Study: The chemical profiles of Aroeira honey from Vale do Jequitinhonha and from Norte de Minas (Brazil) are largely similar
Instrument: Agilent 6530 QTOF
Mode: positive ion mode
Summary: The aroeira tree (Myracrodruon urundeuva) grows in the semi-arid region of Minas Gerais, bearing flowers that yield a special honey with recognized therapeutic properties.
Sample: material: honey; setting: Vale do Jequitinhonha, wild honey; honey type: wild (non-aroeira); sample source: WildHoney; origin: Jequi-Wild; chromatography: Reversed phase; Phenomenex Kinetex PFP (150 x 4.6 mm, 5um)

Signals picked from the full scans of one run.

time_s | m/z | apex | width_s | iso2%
512 | 210.113 | 3.0e3 | 5 | -
512 | 322.199 | 1.1e3 | 7 | -
513 | 324.145 | 1.2e3 | 6 | -
513 | 166.959 | 1.1e3 | 7 | -
513 | 320.186 | 1.9e3 | 3 | -
513 | 245.103 | 1.3e3 | 5 | -
513 | 273.179 | 9.2e2 | 7 | -
514 | 129.103 | 1.7e3 | 5 | -
514 | 347.082 | 1.1e3 | 6 | -
514 | 265.024 | 1.6e3 | 19 | -
515 | 228.137 | 1.1e3 | 7 | -
515 | 135.044 | 9.8e2 | 20 | -
515 | 345.145 | 2.6e3 | 4 | -
515 | 115.056 | 1.3e3 | 7 | -
515 | 393.295 | 1.2e3 | 4 | -
515 | 121.102 | 1.1e3 | 4 | -
515 | 323.195 | 1.0e3 | 6 | -
516 | 117.058 | 2.1e3 | 5 | -
516 | 243.046 | 1.7e3 | 4 | -
516 | 160.076 | 1.3e3 | 4 | -
516 | 111.044 | 1.2e3 | 8 | -
516 | 387.146 | 1.1e3 | 7 | -
516 | 117.071 | 1.0e3 | 8 | -
516 | 335.166 | 8.9e2 | 10 | -
516 | 142.066 | 2.3e3 | 4 | -
516 | 311.144 | 1.1e3 | 7 | -
517 | 275.050 | 2.8e3 | 12 | -
517 | 465.186 | 2.1e3 | 6 | -
517 | 205.096 | 2.0e3 | 5 | -
517 | 429.168 | 1.6e3 | 3 | -
517 | 297.032 | 1.3e3 | 12 | -
517 | 247.109 | 1.3e3 | 4 | -
517 | 249.085 | 1.2e3 | 8 | -
517 | 243.941 | 1.0e3 | 15 | -
517 | 351.097 | 9.2e2 | 8 | -
517 | 289.121 | 9.1e2 | 4 | -
517 | 368.153 | 1.2e3 | 4 | -
518 | 121.087 | 9.0e2 | 5 | -
518 | 322.109 | 9.3e2 | 7 | -
519 | 365.131 | 1.8e3 | 8 | -
